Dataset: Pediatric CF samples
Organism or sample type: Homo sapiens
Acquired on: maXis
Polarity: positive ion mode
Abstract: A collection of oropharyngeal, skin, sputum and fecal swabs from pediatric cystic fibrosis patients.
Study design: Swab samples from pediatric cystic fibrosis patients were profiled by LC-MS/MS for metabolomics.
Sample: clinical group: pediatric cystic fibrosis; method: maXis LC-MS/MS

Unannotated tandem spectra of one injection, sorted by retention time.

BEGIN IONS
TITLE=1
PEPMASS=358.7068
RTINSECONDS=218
313.2020 4
302.1046 7
272.1682 5
263.1391 7
259.1567 6
254.1588 17
237.1325 11
199.1773 4
195.1119 17
187.1400 5
185.1015 15
181.0447 18
173.1229 25
173.0887 9
164.0821 4
163.0731 100
153.0896 5
140.0450 6
139.0439 4
116.0685 9
105.0286 78
86.0911 14
END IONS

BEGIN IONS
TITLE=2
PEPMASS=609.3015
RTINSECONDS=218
456.1730 4
365.1360 27
355.1519 5
337.1021 10
295.1495 5
293.1338 9
269.1662 5
268.1563 13
267.1535 100
181.0485 5
136.0688 8
END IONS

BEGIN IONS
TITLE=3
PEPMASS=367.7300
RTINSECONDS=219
366.1390 16
365.1284 25
349.2012 7
306.1545 18
285.1330 6
277.1732 7
249.1754 7
237.1009 7
235.1152 100
219.0877 8
209.1000 16
207.1224 18
181.1056 15
181.0476 8
173.1277 10
166.0576 29
162.1005 8
157.1301 26
141.0511 7
110.0667 13
103.0484 7
86.0924 12
END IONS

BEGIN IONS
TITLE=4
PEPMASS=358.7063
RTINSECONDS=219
263.1352 5
259.1552 17
254.1637 20
237.1327 10
215.0679 4
185.1017 7
181.0468 25
174.1214 8
173.1242 34
167.0654 6
164.0757 10
163.0714 100
149.0310 4
120.0753 5
116.0649 8
113.0689 8
112.0789 7
105.0296 51
END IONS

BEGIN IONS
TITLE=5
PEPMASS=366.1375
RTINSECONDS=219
351.1731 10
324.1441 7
308.1401 8
306.1522 18
268.1016 8
236.1206 9
235.1154 100
229.1455 7
217.0610 9
209.0981 18
207.1216 35
196.0866 7
185.1351 9
181.1028 10
166.0578 32
164.0766 8
162.0948 23
157.1278 8
148.0459 8
120.0748 17
110.0659 55
86.0929 29
END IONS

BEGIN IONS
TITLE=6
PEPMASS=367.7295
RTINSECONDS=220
366.1308 19
365.1296 54
350.1802 5
307.1579 6
306.1497 27
304.1737 10
277.1672 6
243.1015 6
237.0914 8
236.1205 14
235.1147 100
219.0874 6
209.1012 11
208.1292 7
207.1182 17
181.1035 6
166.0587 21
157.1280 29
136.0791 8
111.0683 6
110.0673 20
86.0910 21
END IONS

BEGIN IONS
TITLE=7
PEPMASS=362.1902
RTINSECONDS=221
360.1930 4
359.6818 5
277.0967 6
258.0563 4
256.0433 5
233.1163 5
215.0215 9
181.0456 11
164.0751 27
163.0712 93
160.9835 6
151.1201 4
149.0226 15
148.0459 4
133.0824 7
119.0803 5
117.0724 4
106.0189 5
105.0293 100
89.0546 7
END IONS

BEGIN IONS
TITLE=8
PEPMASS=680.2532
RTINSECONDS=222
366.1374 24
365.1336 100
338.1073 8
337.1016 45
END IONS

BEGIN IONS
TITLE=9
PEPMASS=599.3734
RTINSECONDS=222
597.3114 17
515.3061 11
469.1188 11
337.1044 22
286.1769 100
283.1483 19
256.1292 15
235.0931 18
229.1526 14
227.0988 12
219.0992 10
217.0849 14
216.1409 17
215.1342 60
211.1422 27
205.0817 23
199.1173 10
187.1376 36
185.1112 13
183.1449 36
133.0952 12
120.0750 13
END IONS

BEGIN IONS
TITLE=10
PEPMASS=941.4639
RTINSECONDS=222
941.4662 55
760.3917 6
743.3386 5
742.3447 36
741.3449 100
733.4229 5
704.3717 5
703.3630 11
685.3632 9
574.3306 14
556.3044 5
531.2048 8
504.2522 9
503.2526 14
475.2568 6
411.2617 7
375.2130 5
374.2053 12
298.1711 10
293.1016 5
211.1460 7
183.1464 6
END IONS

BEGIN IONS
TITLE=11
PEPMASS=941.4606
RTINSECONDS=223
941.4614 53
784.4182 5
760.3842 9
743.3876 10
743.3501 10
742.3448 48
741.3441 100
703.3655 20
701.4427 5
635.1440 5
574.3366 4
560.2737 10
532.2182 6
531.2043 10
503.2505 33
411.2593 8
374.2094 13
298.1689 7
294.1052 5
293.1104 6
211.1429 14
183.1460 17
END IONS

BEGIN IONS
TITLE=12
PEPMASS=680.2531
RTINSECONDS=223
366.1387 20
365.1343 100
338.1064 10
337.1015 43
END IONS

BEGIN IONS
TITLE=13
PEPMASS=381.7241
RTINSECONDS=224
365.1755 56
361.2397 41
355.1080 39
318.1582 41
287.1159 43
277.0976 48
262.1216 43
259.1989 38
225.0542 59
218.0918 48
204.1077 41
200.1332 41
197.1243 54
196.0846 47
186.0036 48
177.1061 100
144.0749 54
133.0803 87
129.1003 50
105.0352 48
89.0531 84
84.0380 39
END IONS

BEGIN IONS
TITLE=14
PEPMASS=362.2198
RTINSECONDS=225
345.1283 5
227.1250 5
210.1228 5
197.0112 5
181.0473 7
164.0739 11
163.0722 100
129.0670 4
105.0282 45
END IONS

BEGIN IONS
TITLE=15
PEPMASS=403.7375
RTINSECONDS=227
383.1478 45
343.1068 30
339.1096 28
331.1127 32
330.0982 28
329.1498 26
315.0849 30
308.1092 27
295.1021 30
291.1720 37
271.0911 37
263.1047 28
259.0729 28
243.1495 32
221.1341 35
187.0680 30
177.1102 86
163.0757 28
133.0819 100
123.1120 27
120.0749 35
89.0538 92
END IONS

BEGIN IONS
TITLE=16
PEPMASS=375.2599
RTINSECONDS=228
375.2560 23
287.2105 10
283.1704 11
234.0957 10
231.1105 10
211.1680 11
205.0816 10
193.1552 24
186.1457 14
175.1436 21
159.1184 11
158.1139 100
149.0565 73
139.1122 10
137.0888 19
135.1109 21
116.1024 79
116.0653 45
115.0696 12
113.0542 11
109.0964 32
83.0420 50
END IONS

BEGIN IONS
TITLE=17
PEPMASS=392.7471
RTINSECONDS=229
391.2045 61
373.0982 41
367.8891 58
358.6543 42
309.1333 54
286.8045 39
283.1147 40
263.1272 68
252.1069 49
231.1288 43
229.0842 40
227.0536 68
205.1224 46
177.1123 100
177.0846 40
169.0300 45
144.0674 43
143.0801 38
136.0502 39
133.0786 77
130.0639 42
123.1111 47
END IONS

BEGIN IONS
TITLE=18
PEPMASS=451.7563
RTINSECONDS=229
450.2442 29
449.2422 8
409.0512 6
401.2321 14
398.1586 6
374.2390 6
373.2325 7
352.1916 15
351.7010 8
342.6840 5
302.1681 16
270.1863 6
254.1583 27
237.1340 5
229.1498 8
221.1407 5
202.0794 5
201.1181 7
194.1274 9
175.1292 6
173.1241 100
141.0946 5
END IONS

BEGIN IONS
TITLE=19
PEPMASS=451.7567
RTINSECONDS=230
450.2434 37
402.2348 9
401.2297 23
384.2002 10
352.2002 13
351.6963 31
332.1670 7
303.1695 7
293.1594 18
254.1595 14
237.1315 10
230.0725 7
229.1539 8
225.1418 11
217.1318 7
205.1181 10
201.1198 11
185.0969 12
173.1246 100
128.1014 12
120.0787 7
118.0820 12
END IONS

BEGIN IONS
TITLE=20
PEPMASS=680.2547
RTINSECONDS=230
366.1377 26
365.1342 100
338.1032 9
337.1024 50
END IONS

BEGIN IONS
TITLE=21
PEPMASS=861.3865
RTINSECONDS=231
861.3847 100
858.2468 1
857.8573 1
856.8607 1
854.1411 2
851.5699 1
850.4818 1
849.2024 1
844.6344 1
843.4913 1
789.3261 1
675.0977 1
625.8787 1
614.3531 1
596.7131 1
547.1771 2
501.2299 1
467.9472 1
365.1354 1
351.2059 1
274.1773 1
97.0966 1
END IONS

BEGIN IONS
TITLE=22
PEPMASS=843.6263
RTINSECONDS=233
843.6247 100
840.7357 1
840.1146 1
839.1601 2
836.3644 2
835.8796 1
833.3632 1
825.4819 1
728.8278 1
697.7192 1
697.0955 2
690.1071 3
689.7077 2
689.5058 2
689.3153 2
689.1100 1
684.0917 2
643.2581 2
572.2067 2
501.1839 3
484.9787 1
181.0457 1
END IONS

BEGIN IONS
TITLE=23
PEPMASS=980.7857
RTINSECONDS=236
872.7457 5
872.2518 6
871.9858 15
871.7372 12
862.5305 6
862.4883 5
862.2506 19
862.0013 38
861.7453 56
861.4969 68
861.2482 100
861.0021 79
860.7408 45
852.7521 7
844.2640 5
843.9994 7
843.7463 9
843.4906 16
843.2432 11
842.9874 9
502.1317 7
501.1262 25
END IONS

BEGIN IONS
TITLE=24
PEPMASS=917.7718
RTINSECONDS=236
873.2584 15
873.0010 31
872.7395 43
872.4946 79
872.2440 83
871.9944 93
871.7333 32
870.2343 9
862.2519 8
862.0085 12
861.7569 26
861.4954 40
861.2515 49
860.9965 36
860.7518 27
844.4897 14
844.2427 12
843.9984 35
843.7417 77
843.4918 100
843.2387 86
842.9991 54
END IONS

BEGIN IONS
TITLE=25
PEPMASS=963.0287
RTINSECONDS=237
960.4430 5
872.4940 6
871.9981 8
861.7489 6
861.4955 4
861.2575 5
860.9918 8
844.9960 4
844.7455 8
844.4954 14
844.2429 28
843.9888 54
843.7452 81
843.4935 100
843.2424 88
842.9910 40
END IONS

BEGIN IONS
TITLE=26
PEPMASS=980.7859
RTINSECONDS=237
881.7358 4
872.5054 8
862.7435 10
862.4879 5
862.2587 9
862.0002 32
861.7515 48
861.4994 85
861.3533 6
861.2450 100
860.9938 84
860.7565 39
844.0437 4
843.9818 7
843.7441 15
843.5025 7
843.2483 12
502.1280 15
501.1299 41
187.0723 4
END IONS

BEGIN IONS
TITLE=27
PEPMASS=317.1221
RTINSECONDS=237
150.0331 10
149.0319 80
147.0512 7
145.0409 9
144.8630 5
134.0447 6
133.0395 18
132.0303 5
107.0650 5
107.0277 92
105.0484 12
105.0131 100
END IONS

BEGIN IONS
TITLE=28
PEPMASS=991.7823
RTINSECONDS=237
873.2614 11
873.0034 20
872.7440 59
872.4963 48
872.4277 9
872.2458 90
871.9993 100
871.7441 37
870.7207 8
869.9916 9
861.7472 12
861.5029 19
861.2528 21
860.9898 15
853.2213 10
844.2438 13
843.9822 13
843.7347 27
843.4938 19
843.2436 25
843.0200 8
842.9733 9
END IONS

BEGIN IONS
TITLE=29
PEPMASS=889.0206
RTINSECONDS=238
885.9838 6
881.9819 6
872.5142 7
871.7460 8
866.4936 5
861.7504 13
861.5059 10
861.2648 12
861.0108 5
844.9875 10
844.7383 12
844.4901 22
844.2361 24
843.9931 72
843.7460 100
843.6713 6
843.4943 89
843.2456 95
843.1508 5
842.9945 63
698.5833 5
689.6010 5
END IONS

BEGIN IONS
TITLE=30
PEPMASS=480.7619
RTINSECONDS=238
479.1996 19
423.2119 14
392.7934 16
338.0800 11
337.0823 28
283.1454 16
281.1373 23
265.1412 18
221.1195 11
210.0958 14
199.1064 11
197.1111 15
195.0981 17
187.0888 17
177.0956 79
155.0830 15
133.0714 90
133.0531 20
111.0610 15
107.0366 100
89.0481 34
87.0326 22
END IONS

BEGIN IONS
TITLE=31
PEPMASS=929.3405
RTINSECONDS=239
877.8081 12
877.5638 12
873.2973 20
873.0689 54
872.8116 31
872.5604 66
872.3182 31
872.0679 40
869.8027 19
862.0873 12
861.8199 20
861.5661 36
861.3204 41
861.0731 24
853.3068 12
853.0526 19
844.3026 35
844.0589 46
843.8102 100
843.5598 87
843.3091 85
843.0594 68
END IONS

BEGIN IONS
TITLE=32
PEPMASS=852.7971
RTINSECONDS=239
852.7943 100
849.5413 15
849.3000 26
844.5622 22
844.3021 15
844.0530 25
843.8026 28
843.5604 68
843.3189 55
843.0456 15
841.2913 12
723.6166 10
696.0400 10
689.2593 14
688.8616 12
682.8193 10
682.2317 10
682.0327 11
675.2542 27
674.8525 20
325.1676 12
233.0565 13
END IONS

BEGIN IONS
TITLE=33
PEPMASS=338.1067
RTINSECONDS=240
286.0653 9
285.0642 18
268.0545 14
267.0510 13
249.0394 7
230.0670 6
225.0598 6
219.0111 8
216.0234 25
215.0195 100
207.0544 10
198.0125 11
197.0078 46
181.0335 12
180.0020 7
178.9979 29
163.0244 18
161.9911 8
160.9868 31
149.0549 14
106.0316 10
105.0287 52
END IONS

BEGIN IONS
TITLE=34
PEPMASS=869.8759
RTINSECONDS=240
869.8858 100
861.8680 28
861.6401 24
843.6464 26
843.3768 26
698.3205 25
698.1070 27
697.8969 24
689.9081 29
689.7156 32
689.3137 45
689.1581 26
689.1033 56
682.2922 41
681.8954 24
675.5161 35
675.3020 83
675.1075 83
674.9157 49
663.0950 30
408.2020 23
233.0724 26
END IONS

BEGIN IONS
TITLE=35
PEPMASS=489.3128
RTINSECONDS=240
461.1244 8
443.1521 5
388.1041 10
384.1427 5
282.0603 4
281.1703 5
281.1340 8
281.0675 10
280.0740 17
279.1574 5
279.0689 100
269.0861 16
251.0720 16
233.0768 18
225.0530 6
181.0466 12
149.0562 12
133.0838 7
END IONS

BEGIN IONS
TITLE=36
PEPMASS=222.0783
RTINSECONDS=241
207.0508 6
201.0380 7
200.0448 34
199.0418 100
181.0314 24
163.0216 4
149.0567 15
147.0460 4
106.0320 4
105.0297 64
101.0185 5
END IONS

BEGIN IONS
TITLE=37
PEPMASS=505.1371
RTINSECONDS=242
314.0587 9
313.0573 48
296.0498 10
295.1481 10
295.0463 69
286.0650 9
285.0613 100
268.0550 10
267.0508 67
249.0413 26
233.0793 9
233.0328 9
216.0248 6
215.0198 76
197.0075 25
178.9981 15
163.0261 6
160.9874 15
120.0779 5
END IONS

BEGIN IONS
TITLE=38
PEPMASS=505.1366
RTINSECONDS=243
316.0377 5
314.0582 9
313.0555 61
298.0272 5
296.0533 8
295.1499 12
295.0457 86
293.1351 6
286.0653 12
285.0620 100
269.0553 6
268.0566 8
267.0511 62
249.0399 21
233.0771 7
233.0276 9
217.0203 5
215.0199 80
197.0093 31
181.0364 5
178.9981 19
160.9882 7
END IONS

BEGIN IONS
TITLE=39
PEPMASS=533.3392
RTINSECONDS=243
531.2546 10
516.3124 9
327.2006 9
325.1949 15
323.1827 14
323.1449 23
321.1631 13
321.1240 13
283.1699 19
272.1220 9
269.0827 11
265.1567 10
233.0787 19
221.1364 20
219.1198 10
177.1086 92
166.0854 9
149.0563 11
144.0745 9
133.0815 100
117.0867 9
89.0547 16
END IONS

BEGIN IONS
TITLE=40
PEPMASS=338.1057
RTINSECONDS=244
286.0583 9
285.0598 11
267.0493 19
249.0402 9
225.0583 12
219.0111 10
216.0265 13
215.0201 56
207.0431 15
201.0386 13
199.0435 25
197.0072 25
183.0345 10
179.0012 12
163.0267 10
160.9846 8
149.0535 19
145.0178 15
114.0342 11
107.0783 11
106.0344 10
105.0283 100
END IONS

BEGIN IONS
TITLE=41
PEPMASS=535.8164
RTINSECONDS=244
479.6997 30
375.6978 21
324.1432 30
323.1426 49
309.1876 24
285.0551 21
284.1195 18
283.1746 77
282.0913 19
234.0798 18
233.0733 54
232.1318 19
221.1332 46
219.0921 17
199.1161 25
194.1093 17
177.1075 91
168.1001 29
133.0827 100
131.0656 22
89.0571 74
87.0450 21
END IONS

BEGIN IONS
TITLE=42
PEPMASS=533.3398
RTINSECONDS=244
529.2911 10
516.3163 10
477.7744 9
459.2819 9
447.1495 9
323.1421 36
321.1251 10
309.1848 11
301.0753 9
299.0362 9
284.1783 14
283.1694 10
265.1559 15
233.0722 20
232.1342 9
221.1368 24
177.1085 36
149.0606 15
146.0895 9
134.0852 12
133.0822 100
89.0537 34
END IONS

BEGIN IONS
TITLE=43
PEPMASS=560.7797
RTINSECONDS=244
558.3066 20
557.8035 28
557.2966 26
398.1604 46
380.1474 23
366.0224 31
351.2145 36
351.1703 24
349.1900 40
347.0075 23
337.1032 67
284.1773 25
233.0748 59
232.1259 30
223.1069 55
178.1111 23
177.1096 100
166.0870 52
144.0755 23
133.0805 75
132.0973 20
89.0555 21
END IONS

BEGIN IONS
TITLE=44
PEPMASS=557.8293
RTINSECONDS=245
525.2909 6
365.0204 24
353.2132 10
346.9999 9
337.1021 33
327.1962 9
283.1739 17
239.1470 10
233.0732 11
232.1306 6
221.1356 26
184.0681 11
178.1114 6
177.1090 54
175.0935 11
166.0865 17
155.0930 9
144.0791 6
134.0859 9
133.0813 100
102.0617 6
89.0556 52
END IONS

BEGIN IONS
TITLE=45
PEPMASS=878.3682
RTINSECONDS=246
878.3682 100
876.4240 12
874.3593 10
874.1160 11
872.7864 14
866.3669 8
861.1513 10
843.6123 9
810.7128 11
809.5162 10
703.6653 11
673.3939 9
656.1603 8
590.8417 9
578.7772 14
554.5376 8
466.9362 10
417.2017 11
405.8957 11
253.1489 12
244.1320 9
233.0771 30
END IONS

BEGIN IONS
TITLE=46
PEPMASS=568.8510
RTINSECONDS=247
567.3004 20
536.8240 10
337.1031 16
309.1957 10
284.1667 9
283.1723 17
253.1340 10
243.1409 8
239.1512 7
222.1333 8
221.1357 36
188.0984 19
182.0810 8
177.1098 61
175.0916 9
166.0897 7
163.0715 14
161.0927 8
133.0818 100
117.0858 8
89.0546 34
87.0390 7
END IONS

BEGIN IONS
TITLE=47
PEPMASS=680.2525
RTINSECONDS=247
367.1396 5
366.1392 19
365.1348 100
338.1075 8
337.1025 50
END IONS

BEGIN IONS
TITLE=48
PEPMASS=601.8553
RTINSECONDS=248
408.0865 10
393.2299 10
365.1368 36
337.1041 19
331.1375 12
309.1885 11
283.1717 29
265.1651 17
258.1836 11
243.1552 11
229.1174 11
221.1354 35
215.1425 10
199.1251 10
177.1098 97
166.0847 27
136.0700 12
134.0834 11
133.0821 100
124.0740 11
95.0815 11
89.0520 30
END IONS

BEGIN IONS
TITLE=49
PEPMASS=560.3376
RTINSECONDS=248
557.8095 9
464.7149 9
439.1588 8
368.1326 8
365.0186 9
351.1743 9
351.0914 11
350.1935 13
338.1098 10
337.1028 100
319.1537 9
242.1326 8
236.1249 8
233.0776 10
191.0782 10
177.1070 30
164.1026 9
160.1342 12
148.0654 12
133.0768 13
89.0546 12
87.0429 8
END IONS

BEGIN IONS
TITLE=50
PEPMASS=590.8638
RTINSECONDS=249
578.3117 12
558.3007 12
528.2421 12
493.2175 14
383.0941 12
366.1409 17
365.1341 36
339.1080 14
337.1043 61
300.0894 20
283.1734 32
277.1028 22
265.1259 12
245.1314 11
221.1359 37
178.1144 21
177.1074 62
175.0937 12
155.0969 21
133.0812 100
131.0658 15
89.0520 16
END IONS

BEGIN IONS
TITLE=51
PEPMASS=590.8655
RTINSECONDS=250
589.3074 11
588.3043 5
497.2442 5
365.1319 60
362.7027 5
337.1019 33
309.1957 6
279.1487 7
278.1065 21
277.1012 100
233.0743 6
221.1362 11
221.0759 5
219.1235 7
215.1343 7
201.1230 7
199.1327 6
177.1098 24
168.1060 7
133.0820 33
102.0679 7
89.0552 8
END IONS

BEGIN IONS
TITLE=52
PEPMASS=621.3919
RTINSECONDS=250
613.3723 9
485.2863 19
365.1326 29
338.1035 10
337.0998 20
307.1529 9
305.1591 15
305.1290 17
283.1715 13
279.1562 11
278.1030 20
277.0999 90
222.1432 10
221.1368 29
177.1080 100
175.0946 10
166.0874 17
155.0987 15
155.0644 9
133.0824 84
113.0545 9
89.0515 10
END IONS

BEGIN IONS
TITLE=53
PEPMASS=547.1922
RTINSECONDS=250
338.1080 17
337.1018 100
233.0754 18
159.0876 4
END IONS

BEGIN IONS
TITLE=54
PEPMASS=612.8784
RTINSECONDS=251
611.3201 14
580.0565 10
546.5790 12
431.1705 13
397.2468 12
366.1443 11
339.1933 12
338.1098 10
337.1032 19
333.1224 11
325.6899 12
295.1478 10
265.1571 16
243.1308 10
237.1442 12
221.1339 20
191.0896 16
177.1075 67
175.0965 15
133.0816 100
89.0546 19
87.0411 10
END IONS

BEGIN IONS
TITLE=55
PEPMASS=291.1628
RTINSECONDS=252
273.1530 9
273.0346 6
255.1399 6
231.1018 4
220.8676 4
215.0920 5
209.0650 27
207.0776 4
204.0285 7
199.0712 6
197.0065 5
195.0881 11
194.0890 10
193.0889 100
175.0804 16
161.0656 5
160.9852 6
149.0261 5
141.0836 5
138.9696 5
95.0828 4
91.0538 4
END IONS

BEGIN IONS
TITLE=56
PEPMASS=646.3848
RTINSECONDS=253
365.1432 13
337.1048 77
335.1863 18
327.2045 12
315.1215 21
309.1872 20
298.1680 16
283.1731 15
265.1629 13
254.1452 22
221.1329 22
219.1178 14
210.1072 13
199.1221 13
188.1004 25
177.1083 95
167.1033 12
166.0882 24
149.0558 100
133.0850 72
131.0646 15
89.0551 39
END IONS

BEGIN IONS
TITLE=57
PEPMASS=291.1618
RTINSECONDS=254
291.1620 7
273.1521 17
255.1466 7
231.1000 7
215.0145 5
210.0708 4
209.0673 28
195.0853 8
194.0911 15
193.0887 100
191.0557 16
175.0769 15
167.0680 5
155.0300 6
105.0290 7
END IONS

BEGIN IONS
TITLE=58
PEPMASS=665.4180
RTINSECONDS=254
663.3139 9
657.8990 10
633.3654 10
365.1378 16
353.2157 12
351.2167 31
351.1768 10
349.1985 24
337.1038 34
327.2018 9
325.1265 12
283.1715 23
261.2120 10
232.1311 14
221.1350 16
219.1176 9
177.1081 48
168.1063 15
144.0715 18
142.0896 9
133.0823 100
89.0545 12
END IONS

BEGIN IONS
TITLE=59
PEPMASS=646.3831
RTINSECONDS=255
644.3624 11
644.2249 7
637.3227 9
629.1024 8
577.6091 7
445.0164 6
365.1345 25
344.2091 7
342.2049 8
338.1120 8
337.1031 100
335.1760 21
333.1614 7
332.1487 8
329.2035 6
315.1185 23
305.1650 7
177.1075 9
173.0723 6
149.0561 84
133.0809 25
89.0573 14
END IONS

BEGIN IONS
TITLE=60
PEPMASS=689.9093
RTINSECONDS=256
689.9099 40
687.9263 13
659.8790 14
619.3500 11
350.1989 14
349.1965 13
337.1120 20
329.1910 11
309.1798 12
283.1654 12
232.1234 27
221.1335 15
210.1102 18
188.0980 19
177.1084 75
159.0864 13
149.0944 12
143.0695 11
133.0815 100
120.0785 35
89.0533 12
87.0402 16
END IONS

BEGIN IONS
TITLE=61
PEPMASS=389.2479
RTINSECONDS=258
389.2483 100
387.2364 14
345.6972 5
319.1528 4
312.1395 4
301.0833 4
300.8914 4
277.0406 4
266.1138 4
253.2458 4
219.0352 5
212.9328 4
209.0836 6
196.0521 5
192.0828 4
177.1618 4
177.1263 4
163.0388 5
159.0587 4
130.0637 6
107.0428 4
105.0286 6
END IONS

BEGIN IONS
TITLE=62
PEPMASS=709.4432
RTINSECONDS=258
709.4412 6
707.8774 23
707.3809 18
706.8763 21
706.2951 7
701.9356 9
699.0940 6
624.3337 8
515.3027 5
367.1371 12
366.1344 37
365.1327 100
309.1823 6
267.1427 5
263.1545 5
203.1002 6
177.1060 18
171.1144 6
147.1277 5
147.0742 7
143.0629 6
133.0807 24
END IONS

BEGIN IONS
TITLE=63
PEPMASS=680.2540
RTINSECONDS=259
366.1355 23
365.1324 100
338.1055 13
337.1028 46
END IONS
